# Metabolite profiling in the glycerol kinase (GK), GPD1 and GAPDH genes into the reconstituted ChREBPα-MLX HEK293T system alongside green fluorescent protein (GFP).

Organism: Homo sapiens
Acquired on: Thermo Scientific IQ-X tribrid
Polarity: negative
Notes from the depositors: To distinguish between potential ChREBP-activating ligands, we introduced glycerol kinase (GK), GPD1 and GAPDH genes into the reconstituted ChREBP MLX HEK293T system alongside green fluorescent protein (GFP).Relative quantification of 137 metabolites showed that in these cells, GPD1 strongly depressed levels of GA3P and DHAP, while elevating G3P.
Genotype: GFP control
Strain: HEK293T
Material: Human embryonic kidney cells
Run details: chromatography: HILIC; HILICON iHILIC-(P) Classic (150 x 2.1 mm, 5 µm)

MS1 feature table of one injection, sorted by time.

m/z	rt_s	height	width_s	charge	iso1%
234.931	336	3.0e4	12	-	-
71.014	336	2.9e4	7	-	-
80.965	336	2.8e4	7	-	-
261.041	336	2.7e4	11	-	-
311.912	336	2.7e4	14	-	-
154.975	336	2.7e4	30	-	-
116.050	336	2.7e4	7	-	-
154.947	336	2.5e4	18	-	-
197.958	336	2.5e4	12	-	-
215.056	336	2.4e4	64	-	-
242.078	336	2.3e4	9	-	-
199.072	336	2.2e4	12	-	-
183.041	336	2.1e4	6	-	-
347.036	336	2.1e4	7	-	-
142.087	336	2.1e4	14	-	-
756.298	336	2.0e4	9	-	-
242.114	336	2.0e4	20	-	-
329.146	336	2.0e4	9	-	-
293.176	336	2.0e4	20	-	-
170.082	336	2.0e4	14	-	-
228.099	336	1.9e4	17	-	-
302.118	336	1.9e4	12	-	-
196.065	336	1.9e4	29	-	-
329.922	336	1.8e4	17	-	-
380.905	336	1.8e4	6	-	-
78.986	336	1.7e4	9	-	-
365.112	336	1.7e4	6	-	-
159.093	336	1.7e4	7	-	-
251.945	336	1.6e4	12	-	-
264.058	336	1.6e4	18	-	-
350.947	336	1.6e4	11	-	-
73.029	336	1.6e4	7	-	-
419.160	336	1.5e4	14	-	-
334.974	336	1.5e4	9	-	-
229.071	336	1.4e4	32	-	-
125.035	336	1.4e4	23	-	-
352.945	336	1.4e4	12	-	-
85.029	336	1.4e4	12	-	-
253.942	336	1.4e4	8	-	-
307.041	336	1.4e4	6	-	-
174.053	336	1.4e4	7	-	-
176.056	336	1.3e4	15	-	-
209.934	338	1.2e5	33	1	13
232.924	338	1.1e5	34	-	-
287.125	338	9.5e4	8	-	-
141.067	338	5.8e4	15	-	-
132.946	338	5.0e4	21	-	-
447.209	338	4.5e4	11	-	-
671.326	338	4.2e4	9	1	38
180.053	338	3.6e4	8	-	-
342.167	338	3.4e4	14	-	-
212.928	338	3.0e4	33	-	-
654.310	338	2.9e4	9	-	-
301.140	338	2.8e4	9	-	-
329.081	338	2.7e4	9	-	-
248.071	338	2.6e4	11	-	-
254.938	338	2.1e4	12	-	-
99.045	338	2.1e4	14	-	-
165.837	338	2.0e4	29	-	-
187.019	338	1.9e4	14	-	-
343.162	338	1.8e4	12	-	-
187.109	338	1.6e4	18	-	-
283.105	339	6.5e4	9	-	-
174.947	339	2.9e4	28	-	-
275.104	339	2.2e4	8	-	-
158.093	339	1.4e4	6	-	-
269.054	341	1.6e5	9	1	8
278.124	341	1.5e5	12	1	13
116.072	341	1.2e5	12	-	-
244.094	341	1.1e5	9	1	9
188.093	341	6.5e4	14	-	-
158.082	341	5.5e4	12	-	-
143.046	341	2.6e4	9	-	-
221.093	341	2.6e4	9	-	-
134.943	341	1.8e4	23	-	-
283.068	342	6.0e4	9	1	12
319.045	342	1.9e4	9	-	-
314.101	342	1.7e4	12	-	-
137.035	344	2.5e4	18	-	-
363.141	344	2.0e4	9	-	-
109.041	346	2.7e4	12	-	-
215.067	349	1.8e5	11	1	9
237.024	349	1.3e5	12	1	3
256.035	349	2.5e4	14	-	-
315.100	349	2.3e4	9	-	-
219.014	349	2.0e4	12	-	-
189.042	349	1.9e4	9	-	-
70.946	349	1.6e4	17	-	-
685.200	349	1.5e4	9	-	-
151.061	350	1.8e5	11	1	5
254.038	350	1.5e5	14	-	-
415.089	350	3.9e4	12	-	-
236.028	350	3.5e4	12	-	-
130.889	350	2.4e4	18	-	-
128.892	350	2.0e4	18	-	-
414.093	350	1.9e4	12	-	-
193.017	350	1.6e4	14	-	-
187.045	352	2.1e4	11	-	-
140.976	352	1.8e4	16	-	-
142.973	352	1.6e4	16	-	-
